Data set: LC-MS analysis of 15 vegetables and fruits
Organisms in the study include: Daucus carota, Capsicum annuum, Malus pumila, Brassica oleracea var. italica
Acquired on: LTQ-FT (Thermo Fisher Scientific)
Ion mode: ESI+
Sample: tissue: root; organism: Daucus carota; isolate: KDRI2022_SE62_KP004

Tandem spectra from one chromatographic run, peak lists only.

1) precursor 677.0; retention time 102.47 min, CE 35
279.0 → 12, 307.0 → 13, 349.3 → 13, 393.7 → 10, 402.2 → 10, 431.3 → 16, 445.3 → 12, 449.2 → 12, 457.4 → 12, 463.0 → 11, 467.2 → 12, 491.2 → 15, 495.1 → 10, 509.3 → 18, 535.5 → 10, 537.1 → 14, 544.4 → 24, 545.2 → 13, 547.0 → 13, 560.6 → 12, 575.2 → 35, 580.9 → 13, 585.9 → 9, 602.1 → 33, 603.6 → 12, 616.5 → 23, 618.3 → 28, 619.3 → 33, 622.1 → 18, 623.0 → 10, 631.3 → 23, 640.3 → 27, 641.2 → 21, 658.2 → 78, 659.4 → 100, 676.6 → 14

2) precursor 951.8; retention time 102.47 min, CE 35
418.5 → 2, 431.2 → 27, 432.3 → 5, 433.2 → 3, 447.2 → 3, 449.1 → 4, 634.2 → 6, 671.3 → 2, 676.6 → 4, 683.2 → 7, 698.5 → 8, 701.4 → 7, 702.6 → 4, 773.7 → 3, 864.6 → 3, 870.9 → 3, 877.4 → 10, 892.5 → 4, 906.8 → 2, 908.0 → 2, 934.3 → 4, 935.0 → 5, 935.6 → 28, 936.7 → 100

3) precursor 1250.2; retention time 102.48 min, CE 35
473.8 → 9, 509.3 → 4, 661.3 → 7, 729.2 → 9, 743.3 → 27, 746.8 → 5, 764.7 → 5, 770.0 → 4, 909.5 → 2, 937.5 → 9, 967.9 → 6, 979.7 → 3, 981.7 → 15, 994.8 → 6, 995.8 → 60, 996.7 → 6, 997.9 → 5, 998.7 → 4, 1000.1 → 3, 1021.8 → 3, 1034.9 → 2, 1043.9 → 3, 1059.2 → 5, 1093.9 → 2, 1189.6 → 4, 1191.7 → 4, 1203.6 → 6, 1205.7 → 2, 1221.6 → 4, 1231.8 → 7, 1233.8 → 100, 1234.9 → 5, 1249.9 → 9

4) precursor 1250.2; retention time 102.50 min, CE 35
382.8 → 10, 671.0 → 16, 689.4 → 8, 729.5 → 21, 733.3 → 14, 743.5 → 28, 757.7 → 10, 775.1 → 6, 781.9 → 15, 783.8 → 4, 802.5 → 4, 829.1 → 4, 841.0 → 9, 850.7 → 10, 968.0 → 9, 979.7 → 3, 981.7 → 40, 993.8 → 4, 995.7 → 67, 998.7 → 2, 1014.0 → 13, 1047.3 → 7, 1057.5 → 11, 1069.7 → 4, 1101.5 → 9, 1108.0 → 7, 1146.4 → 8, 1175.7 → 3, 1212.7 → 12, 1233.5 → 100, 1234.1 → 74

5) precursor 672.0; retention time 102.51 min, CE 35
297.2 → 5, 323.3 → 5, 335.4 → 5, 337.4 → 10, 376.8 → 5, 379.6 → 5, 393.3 → 7, 417.3 → 4, 425.3 → 6, 426.8 → 10, 483.3 → 6, 485.5 → 6, 486.5 → 5, 491.5 → 4, 509.8 → 4, 512.4 → 6, 513.4 → 5, 524.5 → 9, 567.7 → 5, 569.2 → 7, 583.6 → 7, 596.1 → 7, 604.3 → 8, 611.5 → 5, 613.7 → 14, 622.3 → 4, 625.6 → 6, 626.4 → 9, 635.7 → 9, 636.6 → 10, 639.6 → 8, 644.5 → 4, 652.9 → 10, 653.6 → 100, 662.4 → 10, 671.6 → 5

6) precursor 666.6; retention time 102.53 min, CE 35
254.1 → 8, 255.8 → 7, 271.5 → 8, 283.2 → 8, 309.2 → 7, 334.5 → 5, 407.4 → 8, 414.6 → 6, 415.4 → 6, 462.3 → 14, 465.3 → 8, 484.6 → 5, 498.3 → 12, 515.0 → 6, 535.3 → 13, 540.8 → 7, 573.4 → 9, 575.8 → 7, 578.4 → 13, 589.4 → 10, 598.6 → 7, 599.8 → 10, 609.2 → 17, 610.2 → 18, 617.4 → 21, 620.1 → 5, 621.7 → 7, 625.7 → 7, 631.0 → 18, 634.5 → 23, 635.6 → 6, 636.6 → 10, 638.5 → 10, 647.6 → 57, 648.5 → 100, 649.5 → 25

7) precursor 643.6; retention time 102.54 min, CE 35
283.5 → 4, 308.4 → 11, 310.3 → 10, 323.1 → 4, 333.3 → 6, 335.3 → 100, 336.3 → 59, 337.2 → 15, 341.3 → 6, 355.2 → 8, 373.1 → 4, 385.8 → 6, 393.4 → 5, 417.5 → 4, 419.2 → 4, 437.3 → 4, 440.4 → 4, 467.5 → 4, 493.5 → 5, 495.2 → 5, 497.3 → 5, 501.2 → 10, 512.4 → 5, 528.4 → 6, 562.2 → 4, 569.1 → 5, 570.1 → 4, 584.1 → 5, 584.8 → 7, 595.1 → 3, 599.0 → 12, 600.3 → 6, 608.5 → 5, 626.3 → 35, 627.4 → 25, 643.9 → 7

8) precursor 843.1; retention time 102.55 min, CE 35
236.9 → 27, 251.1 → 17, 310.3 → 17, 319.5 → 18, 322.1 → 15, 325.2 → 24, 379.4 → 25, 381.1 → 18, 405.4 → 22, 412.2 → 14, 421.1 → 20, 426.5 → 19, 476.3 → 16, 497.7 → 14, 503.7 → 17, 504.9 → 43, 553.2 → 18, 571.5 → 13, 604.0 → 27, 615.1 → 14, 664.8 → 16, 692.5 → 24, 702.5 → 15, 755.5 → 39, 775.5 → 14, 778.4 → 13, 782.6 → 27, 783.5 → 30, 784.7 → 38, 789.4 → 22, 798.7 → 14, 809.4 → 22, 810.7 → 20, 812.9 → 21, 824.3 → 100, 825.4 → 54

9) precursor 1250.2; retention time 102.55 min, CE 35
477.3 → 3, 479.3 → 3, 489.0 → 9, 491.4 → 7, 507.0 → 4, 588.6 → 2, 709.3 → 8, 729.4 → 17, 730.2 → 3, 733.7 → 2, 743.5 → 32, 746.9 → 9, 749.4 → 5, 858.8 → 3, 929.5 → 3, 938.7 → 7, 981.5 → 62, 982.2 → 6, 995.6 → 58, 998.1 → 9, 1013.1 → 11, 1017.5 → 11, 1035.3 → 7, 1089.4 → 3, 1113.5 → 12, 1121.7 → 4, 1163.6 → 3, 1233.8 → 100, 1234.4 → 5, 1250.0 → 11

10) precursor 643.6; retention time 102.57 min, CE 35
201.2 → 8, 309.0 → 13, 309.7 → 14, 327.2 → 12, 329.8 → 10, 333.3 → 9, 335.5 → 100, 336.4 → 55, 337.3 → 34, 355.3 → 6, 381.4 → 7, 391.0 → 6, 412.6 → 23, 419.1 → 7, 425.2 → 8, 431.3 → 12, 459.1 → 7, 477.3 → 25, 503.3 → 11, 523.3 → 9, 529.3 → 6, 530.9 → 8, 537.3 → 6, 545.0 → 7, 551.3 → 9, 552.9 → 8, 559.6 → 22, 566.1 → 15, 580.8 → 7, 591.1 → 7, 595.4 → 8, 598.6 → 8, 601.3 → 15, 608.7 → 15, 626.3 → 68, 627.4 → 54

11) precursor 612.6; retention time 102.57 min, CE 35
221.4 → 7, 223.1 → 8, 249.2 → 12, 251.6 → 11, 272.0 → 7, 277.7 → 14, 281.0 → 7, 282.3 → 23, 285.6 → 14, 287.0 → 7, 305.4 → 22, 308.9 → 7, 324.2 → 7, 355.2 → 24, 356.2 → 54, 357.1 → 62, 381.0 → 7, 398.5 → 7, 411.0 → 8, 426.3 → 10, 452.3 → 7, 468.0 → 8, 535.3 → 10, 538.6 → 9, 545.0 → 13, 549.2 → 13, 553.4 → 10, 563.3 → 58, 566.1 → 10, 567.4 → 21, 570.3 → 11, 576.6 → 16, 577.5 → 17, 581.1 → 11, 594.4 → 100, 595.4 → 38

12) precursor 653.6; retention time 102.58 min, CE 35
211.1 → 5, 215.1 → 7, 232.9 → 7, 325.3 → 5, 329.3 → 7, 333.4 → 7, 347.2 → 6, 349.4 → 7, 371.4 → 6, 383.3 → 28, 384.3 → 24, 385.2 → 23, 389.4 → 10, 401.9 → 9, 403.0 → 6, 406.7 → 6, 415.2 → 9, 420.1 → 5, 453.4 → 5, 469.2 → 5, 474.7 → 6, 493.2 → 7, 532.1 → 8, 567.2 → 7, 588.3 → 5, 592.6 → 6, 595.4 → 7, 606.3 → 6, 609.4 → 5, 619.5 → 6, 623.2 → 6, 624.1 → 7, 627.7 → 5, 636.5 → 12, 637.5 → 100, 638.5 → 9

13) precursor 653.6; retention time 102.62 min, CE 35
187.0 → 6, 189.2 → 8, 190.9 → 8, 201.1 → 25, 203.1 → 4, 204.9 → 5, 215.0 → 25, 219.0 → 13, 229.0 → 8, 243.1 → 6, 265.3 → 5, 273.1 → 4, 313.2 → 6, 319.3 → 7, 322.4 → 4, 323.2 → 4, 327.2 → 6, 333.1 → 15, 341.2 → 11, 345.2 → 4, 351.3 → 15, 355.4 → 21, 369.3 → 15, 371.3 → 10, 373.1 → 11, 383.2 → 100, 389.2 → 11, 401.4 → 21, 403.4 → 5, 407.0 → 4, 419.5 → 6, 607.6 → 7, 618.2 → 5, 622.4 → 4, 634.8 → 46, 635.7 → 55

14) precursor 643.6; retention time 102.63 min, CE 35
223.5 → 7, 249.4 → 5, 282.8 → 6, 302.1 → 7, 308.6 → 9, 309.3 → 13, 327.3 → 14, 335.4 → 73, 336.4 → 100, 337.4 → 58, 359.2 → 6, 371.0 → 7, 377.3 → 13, 381.4 → 6, 415.6 → 5, 427.1 → 7, 436.8 → 9, 440.3 → 5, 449.5 → 5, 458.5 → 5, 491.1 → 14, 500.2 → 7, 516.4 → 7, 533.2 → 7, 548.0 → 5, 553.6 → 6, 559.1 → 8, 561.2 → 9, 563.3 → 5, 577.2 → 6, 587.3 → 10, 599.3 → 6, 608.8 → 8, 613.6 → 14, 626.5 → 67, 627.4 → 21

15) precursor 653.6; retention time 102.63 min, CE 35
187.0 → 14, 190.8 → 8, 201.0 → 29, 204.6 → 12, 215.0 → 20, 219.1 → 14, 229.1 → 6, 233.0 → 7, 243.0 → 5, 313.1 → 13, 314.2 → 7, 319.0 → 5, 327.4 → 9, 333.3 → 17, 341.2 → 8, 342.3 → 9, 347.5 → 9, 351.2 → 7, 355.2 → 17, 356.3 → 8, 369.3 → 12, 371.4 → 9, 383.3 → 100, 384.3 → 31, 385.4 → 5, 389.2 → 18, 390.3 → 7, 401.0 → 26, 402.3 → 16, 440.5 → 5, 601.6 → 5, 605.1 → 5, 618.5 → 7, 635.9 → 25, 636.7 → 24, 637.6 → 5

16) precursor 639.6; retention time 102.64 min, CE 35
226.8 → 3, 229.1 → 3, 308.3 → 21, 309.4 → 9, 311.5 → 3, 325.3 → 3, 331.3 → 7, 333.3 → 9, 341.3 → 5, 357.2 → 3, 359.3 → 4, 369.2 → 12, 371.3 → 18, 373.3 → 3, 387.2 → 11, 389.3 → 45, 391.1 → 3, 404.9 → 3, 406.3 → 3, 407.0 → 17, 413.8 → 3, 429.8 → 3, 443.1 → 3, 467.3 → 3, 469.1 → 3, 493.3 → 4, 509.1 → 4, 563.0 → 6, 565.3 → 9, 572.4 → 3, 590.7 → 6, 596.5 → 3, 603.4 → 6, 611.5 → 29, 620.8 → 33, 621.5 → 100

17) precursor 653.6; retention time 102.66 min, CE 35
186.9 → 7, 190.9 → 4, 201.0 → 16, 215.0 → 18, 219.0 → 17, 229.1 → 5, 233.1 → 4, 241.5 → 5, 243.2 → 4, 265.4 → 4, 271.2 → 4, 327.2 → 6, 331.2 → 6, 333.2 → 15, 341.2 → 15, 345.3 → 5, 351.3 → 7, 355.2 → 17, 369.4 → 15, 371.2 → 15, 373.1 → 8, 383.3 → 100, 387.4 → 4, 389.3 → 25, 391.2 → 6, 401.2 → 32, 403.5 → 5, 406.9 → 10, 419.0 → 6, 443.3 → 7, 495.2 → 4, 565.4 → 10, 579.2 → 5, 589.5 → 4, 634.9 → 49, 635.6 → 45

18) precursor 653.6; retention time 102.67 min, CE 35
187.0 → 5, 190.8 → 6, 201.1 → 27, 202.1 → 6, 205.1 → 9, 215.0 → 15, 219.1 → 7, 233.1 → 8, 257.0 → 8, 261.2 → 8, 285.0 → 7, 313.3 → 7, 319.2 → 10, 320.7 → 5, 327.3 → 6, 333.5 → 6, 341.1 → 13, 355.3 → 15, 356.3 → 11, 369.3 → 10, 370.4 → 8, 374.2 → 7, 383.3 → 100, 384.3 → 35, 389.4 → 9, 390.4 → 5, 401.1 → 23, 402.3 → 21, 406.8 → 6, 587.3 → 12, 591.4 → 7, 605.1 → 9, 619.0 → 12, 635.7 → 26, 636.6 → 38, 637.5 → 6

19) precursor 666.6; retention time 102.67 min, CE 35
304.2 → 15, 307.3 → 17, 310.6 → 30, 311.5 → 19, 320.1 → 13, 338.1 → 21, 349.2 → 12, 365.1 → 38, 389.3 → 13, 412.5 → 14, 420.5 → 13, 449.2 → 12, 516.1 → 14, 523.1 → 16, 529.9 → 13, 532.2 → 12, 564.2 → 14, 569.4 → 12, 583.5 → 15, 590.2 → 21, 601.2 → 21, 605.0 → 50, 609.5 → 11, 611.5 → 18, 618.4 → 13, 619.5 → 31, 623.0 → 18, 624.4 → 15, 631.7 → 12, 632.5 → 17, 633.4 → 35, 636.7 → 12, 637.4 → 20, 649.6 → 61, 650.5 → 100, 651.5 → 23

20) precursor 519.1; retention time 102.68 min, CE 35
165.1 → 16, 181.1 → 8, 185.2 → 14, 191.2 → 11, 209.9 → 7, 220.6 → 9, 225.2 → 8, 249.5 → 8, 255.1 → 9, 263.4 → 10, 266.8 → 12, 268.3 → 48, 269.4 → 17, 280.8 → 7, 293.2 → 9, 296.4 → 61, 297.3 → 43, 310.2 → 9, 322.0 → 7, 361.3 → 7, 374.2 → 8, 384.1 → 7, 403.3 → 12, 432.2 → 18, 440.9 → 9, 445.3 → 37, 447.5 → 16, 457.4 → 11, 459.4 → 8, 461.0 → 36, 463.2 → 8, 465.1 → 16, 487.3 → 21, 500.3 → 59, 501.4 → 100, 518.8 → 24

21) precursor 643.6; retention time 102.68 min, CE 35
233.2 → 4, 253.1 → 6, 270.9 → 7, 301.1 → 3, 309.5 → 5, 335.7 → 12, 336.5 → 18, 337.6 → 15, 349.5 → 4, 357.0 → 6, 362.3 → 4, 367.1 → 6, 381.3 → 4, 393.4 → 3, 430.9 → 5, 443.3 → 5, 453.0 → 6, 455.4 → 6, 456.1 → 3, 459.4 → 6, 487.7 → 6, 515.2 → 8, 529.5 → 3, 571.6 → 4, 581.7 → 3, 585.5 → 9, 587.7 → 16, 591.6 → 7, 596.3 → 4, 599.7 → 5, 601.5 → 4, 603.5 → 5, 609.7 → 10, 613.2 → 5, 627.4 → 100, 628.4 → 14

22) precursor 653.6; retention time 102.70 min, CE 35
187.1 → 7, 189.1 → 5, 190.9 → 8, 201.1 → 19, 204.8 → 13, 215.0 → 16, 219.1 → 11, 220.0 → 4, 229.1 → 12, 233.1 → 5, 243.1 → 7, 271.0 → 5, 275.0 → 7, 285.2 → 5, 319.3 → 6, 323.2 → 8, 327.1 → 14, 333.2 → 12, 341.1 → 8, 351.1 → 8, 355.3 → 15, 369.1 → 15, 371.1 → 8, 373.3 → 7, 383.3 → 100, 389.2 → 26, 401.3 → 19, 406.9 → 9, 471.3 → 5, 565.3 → 4, 599.7 → 4, 617.7 → 6, 621.5 → 5, 634.7 → 45, 635.5 → 59, 636.5 → 5

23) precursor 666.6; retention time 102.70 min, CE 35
256.2 → 8, 265.0 → 7, 310.3 → 32, 312.4 → 8, 323.2 → 7, 351.4 → 10, 397.2 → 8, 406.9 → 14, 413.4 → 13, 429.1 → 8, 469.5 → 7, 482.2 → 7, 484.1 → 8, 533.2 → 14, 542.3 → 13, 549.6 → 9, 565.3 → 7, 574.2 → 11, 581.2 → 9, 583.3 → 20, 587.2 → 12, 601.4 → 11, 605.2 → 11, 607.7 → 12, 608.5 → 8, 613.1 → 7, 619.0 → 25, 622.1 → 11, 633.4 → 8, 637.7 → 7, 643.5 → 12, 649.8 → 25, 650.6 → 100, 651.6 → 9, 652.5 → 7, 653.2 → 9

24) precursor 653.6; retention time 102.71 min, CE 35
191.0 → 14, 201.0 → 31, 202.1 → 8, 205.0 → 14, 215.1 → 21, 219.0 → 17, 229.1 → 10, 233.1 → 15, 265.1 → 8, 313.2 → 17, 327.2 → 17, 333.2 → 24, 334.3 → 10, 341.3 → 10, 355.2 → 24, 356.1 → 8, 359.1 → 6, 369.3 → 16, 371.2 → 24, 373.3 → 8, 381.2 → 7, 383.3 → 100, 384.3 → 46, 389.2 → 24, 390.2 → 14, 401.2 → 31, 402.2 → 10, 407.0 → 13, 408.0 → 11, 587.1 → 7, 591.2 → 7, 600.6 → 7, 605.5 → 13, 635.7 → 38, 636.6 → 34, 637.2 → 6

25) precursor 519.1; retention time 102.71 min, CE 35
179.8 → 5, 195.1 → 16, 197.1 → 7, 253.2 → 8, 268.2 → 52, 269.2 → 12, 281.1 → 63, 283.3 → 9, 296.3 → 100, 297.4 → 13, 305.3 → 9, 307.1 → 12, 309.3 → 13, 333.3 → 7, 354.8 → 8, 356.9 → 8, 358.2 → 6, 363.2 → 7, 367.2 → 8, 373.3 → 10, 380.3 → 5, 386.7 → 6, 389.2 → 8, 403.1 → 14, 415.0 → 5, 421.1 → 6, 445.2 → 9, 461.4 → 30, 463.4 → 9, 473.4 → 19, 483.4 → 11, 487.2 → 10, 488.1 → 6, 500.7 → 19, 501.5 → 84, 503.0 → 24

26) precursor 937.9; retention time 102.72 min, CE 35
351.4 → 5, 415.1 → 10, 417.2 → 100, 419.2 → 12, 431.1 → 18, 433.3 → 15, 435.0 → 17, 447.5 → 15, 449.1 → 11, 457.3 → 6, 472.2 → 13, 480.9 → 9, 488.3 → 7, 501.2 → 12, 549.2 → 6, 575.3 → 8, 581.4 → 11, 585.4 → 5, 605.3 → 7, 606.2 → 7, 669.2 → 10, 675.5 → 13, 679.7 → 7, 685.4 → 13, 689.4 → 16, 798.9 → 8, 805.5 → 9, 807.8 → 6, 821.5 → 6, 876.1 → 8, 877.5 → 6, 895.8 → 6, 905.7 → 9, 919.6 → 24, 920.6 → 8, 937.9 → 26

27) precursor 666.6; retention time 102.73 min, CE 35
213.1 → 8, 219.2 → 16, 240.1 → 9, 280.5 → 9, 283.2 → 8, 310.4 → 15, 313.2 → 11, 327.0 → 9, 337.4 → 11, 345.2 → 10, 359.5 → 9, 379.3 → 22, 402.4 → 10, 421.3 → 12, 423.4 → 10, 451.4 → 10, 487.4 → 16, 521.6 → 14, 523.4 → 11, 531.3 → 9, 559.4 → 16, 565.7 → 10, 583.5 → 23, 594.8 → 9, 601.4 → 43, 605.3 → 12, 608.1 → 14, 619.0 → 27, 619.7 → 30, 622.7 → 32, 623.4 → 23, 632.7 → 47, 637.4 → 12, 649.6 → 58, 650.6 → 100, 651.4 → 23

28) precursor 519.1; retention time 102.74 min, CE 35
180.0 → 8, 211.1 → 14, 213.1 → 10, 221.0 → 13, 222.1 → 16, 254.2 → 8, 266.2 → 5, 267.0 → 10, 268.4 → 59, 269.2 → 13, 281.1 → 12, 296.4 → 100, 297.2 → 20, 301.0 → 13, 315.1 → 6, 335.5 → 15, 347.8 → 10, 375.3 → 6, 376.3 → 8, 387.2 → 7, 403.3 → 6, 407.3 → 8, 430.6 → 7, 431.4 → 24, 434.6 → 8, 458.6 → 7, 461.4 → 16, 469.6 → 8, 471.4 → 8, 472.1 → 6, 483.6 → 6, 488.7 → 10, 500.3 → 14, 501.3 → 55, 502.7 → 22, 518.8 → 24

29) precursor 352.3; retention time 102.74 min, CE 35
317.4 → 7, 335.2 → 100

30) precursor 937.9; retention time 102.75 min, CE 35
359.1 → 7, 415.5 → 5, 417.1 → 100, 431.0 → 38, 433.2 → 8, 435.1 → 6, 437.6 → 8, 458.3 → 6, 529.2 → 5, 587.5 → 5, 593.2 → 5, 602.9 → 5, 634.6 → 4, 667.3 → 5, 668.8 → 4, 685.2 → 12, 685.9 → 9, 686.8 → 6, 687.6 → 7, 706.0 → 3, 713.5 → 8, 717.9 → 3, 724.5 → 7, 768.7 → 3, 789.7 → 4, 835.9 → 9, 840.3 → 6, 870.6 → 6, 875.8 → 8, 877.6 → 3, 878.8 → 4, 879.5 → 5, 893.6 → 6, 895.2 → 5, 919.7 → 20, 937.6 → 28

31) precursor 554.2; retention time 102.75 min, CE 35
159.0 → 5, 193.1 → 5, 245.2 → 4, 248.9 → 5, 283.2 → 5, 313.2 → 6, 313.9 → 5, 337.2 → 5, 349.5 → 10, 355.1 → 5, 363.1 → 4, 365.1 → 5, 371.1 → 34, 381.2 → 12, 404.1 → 4, 407.4 → 11, 417.3 → 5, 447.3 → 12, 458.6 → 7, 469.0 → 7, 473.2 → 5, 481.5 → 5, 491.5 → 8, 493.5 → 11, 495.4 → 4, 500.3 → 5, 504.6 → 12, 507.7 → 8, 508.5 → 5, 517.6 → 15, 518.6 → 14, 522.6 → 18, 535.4 → 100, 536.4 → 33, 537.2 → 16, 545.2 → 5

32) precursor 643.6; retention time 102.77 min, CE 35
301.1 → 4, 308.3 → 4, 319.3 → 3, 335.4 → 100, 336.4 → 23, 356.2 → 3, 456.8 → 2, 492.1 → 2, 511.0 → 3, 513.1 → 3, 573.0 → 4, 583.5 → 4, 585.4 → 4, 597.7 → 7, 607.4 → 2, 612.0 → 3, 625.6 → 20, 626.5 → 3, 643.6 → 4

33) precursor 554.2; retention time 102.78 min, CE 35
220.2 → 5, 242.5 → 6, 285.1 → 5, 288.2 → 6, 299.2 → 6, 307.5 → 7, 311.2 → 5, 312.3 → 6, 317.5 → 7, 327.2 → 5, 336.8 → 5, 347.2 → 6, 355.2 → 9, 371.0 → 16, 372.1 → 6, 377.4 → 7, 423.2 → 6, 448.4 → 8, 463.1 → 6, 472.2 → 7, 479.5 → 7, 491.4 → 10, 493.4 → 5, 496.5 → 5, 499.0 → 7, 504.4 → 5, 505.4 → 17, 507.4 → 17, 509.3 → 17, 517.3 → 7, 518.2 → 7, 523.3 → 16, 525.6 → 6, 535.4 → 100, 536.2 → 40, 537.3 → 27

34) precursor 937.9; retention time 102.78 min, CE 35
369.0 → 10, 370.7 → 18, 388.2 → 8, 415.3 → 12, 416.5 → 13, 417.1 → 100, 418.1 → 50, 431.1 → 85, 433.3 → 14, 434.7 → 8, 435.3 → 7, 449.0 → 31, 464.3 → 11, 487.1 → 13, 522.5 → 16, 590.6 → 8, 641.9 → 10, 643.7 → 8, 669.7 → 18, 685.0 → 14, 685.7 → 13, 686.6 → 14, 703.3 → 8, 734.6 → 8, 736.5 → 10, 748.6 → 13, 784.8 → 7, 799.4 → 8, 808.7 → 7, 843.6 → 9, 866.5 → 10, 876.7 → 16, 880.0 → 19, 902.1 → 13, 920.0 → 17, 920.9 → 15

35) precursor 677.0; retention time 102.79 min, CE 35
255.2 → 25, 279.3 → 27, 281.2 → 23, 297.5 → 17, 299.1 → 27, 324.5 → 17, 337.3 → 17, 339.3 → 39, 353.0 → 15, 355.2 → 15, 369.3 → 27, 385.1 → 32, 387.8 → 15, 476.6 → 19, 481.4 → 34, 527.7 → 24, 534.2 → 14, 545.6 → 14, 547.8 → 18, 558.1 → 19, 571.4 → 16, 573.6 → 24, 579.7 → 17, 584.7 → 18, 588.5 → 17, 603.0 → 24, 612.7 → 14, 619.5 → 16, 627.2 → 16, 630.3 → 15, 631.1 → 21, 640.9 → 49, 645.1 → 25, 657.8 → 30, 658.6 → 100, 659.6 → 29

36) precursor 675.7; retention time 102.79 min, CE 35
237.2 → 8, 243.2 → 9, 271.0 → 8, 285.2 → 14, 287.0 → 11, 292.6 → 8, 293.3 → 8, 392.4 → 7, 396.9 → 10, 431.3 → 17, 435.4 → 10, 437.0 → 7, 440.4 → 13, 447.4 → 7, 448.4 → 7, 449.4 → 13, 472.4 → 8, 475.4 → 9, 487.5 → 8, 489.4 → 10, 496.4 → 9, 515.3 → 11, 543.3 → 9, 545.5 → 15, 560.3 → 9, 570.1 → 17, 573.8 → 30, 575.8 → 11, 603.8 → 7, 615.5 → 37, 629.5 → 7, 630.4 → 8, 639.2 → 32, 639.9 → 31, 657.6 → 100, 658.6 → 27

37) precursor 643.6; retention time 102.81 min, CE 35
223.0 → 2, 255.3 → 2, 296.3 → 4, 301.2 → 8, 308.3 → 7, 309.2 → 4, 327.2 → 3, 335.4 → 100, 336.4 → 34, 359.3 → 2, 410.9 → 3, 515.7 → 3, 543.8 → 4, 555.6 → 7, 569.2 → 4, 576.9 → 3, 585.6 → 4, 587.4 → 3, 597.6 → 4, 608.1 → 3, 612.1 → 3, 625.4 → 14, 626.2 → 4

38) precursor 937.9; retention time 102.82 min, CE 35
347.4 → 5, 359.3 → 13, 396.4 → 5, 400.3 → 4, 412.4 → 5, 415.0 → 4, 417.1 → 100, 418.1 → 23, 429.2 → 11, 431.0 → 55, 432.2 → 15, 434.4 → 14, 435.4 → 28, 448.9 → 16, 449.5 → 10, 458.4 → 4, 503.8 → 6, 520.5 → 4, 657.4 → 9, 669.1 → 9, 670.2 → 13, 685.4 → 10, 686.5 → 5, 688.6 → 5, 702.8 → 12, 724.3 → 4, 749.8 → 5, 770.5 → 10, 792.7 → 5, 849.7 → 10, 877.0 → 9, 893.2 → 7, 894.5 → 17, 902.6 → 6, 920.6 → 14, 921.4 → 7

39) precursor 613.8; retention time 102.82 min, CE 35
193.2 → 10, 261.1 → 8, 265.2 → 13, 266.7 → 8, 282.0 → 7, 283.1 → 7, 307.6 → 45, 309.3 → 10, 333.4 → 21, 355.3 → 8, 356.0 → 14, 357.0 → 26, 373.3 → 11, 394.1 → 9, 404.2 → 11, 449.0 → 7, 468.5 → 8, 479.4 → 8, 501.3 → 8, 502.6 → 8, 503.6 → 10, 520.5 → 12, 523.6 → 15, 525.5 → 14, 539.3 → 8, 546.4 → 17, 553.5 → 10, 555.0 → 8, 563.3 → 8, 564.1 → 16, 567.3 → 24, 568.7 → 13, 572.1 → 8, 595.4 → 100, 596.2 → 21, 596.9 → 12

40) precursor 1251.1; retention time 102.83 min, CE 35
491.1 → 2, 729.4 → 4, 743.3 → 22, 744.7 → 3, 981.6 → 14, 995.6 → 60, 996.7 → 4, 1013.2 → 9, 1014.1 → 4, 1233.7 → 100, 1234.7 → 4, 1251.1 → 7
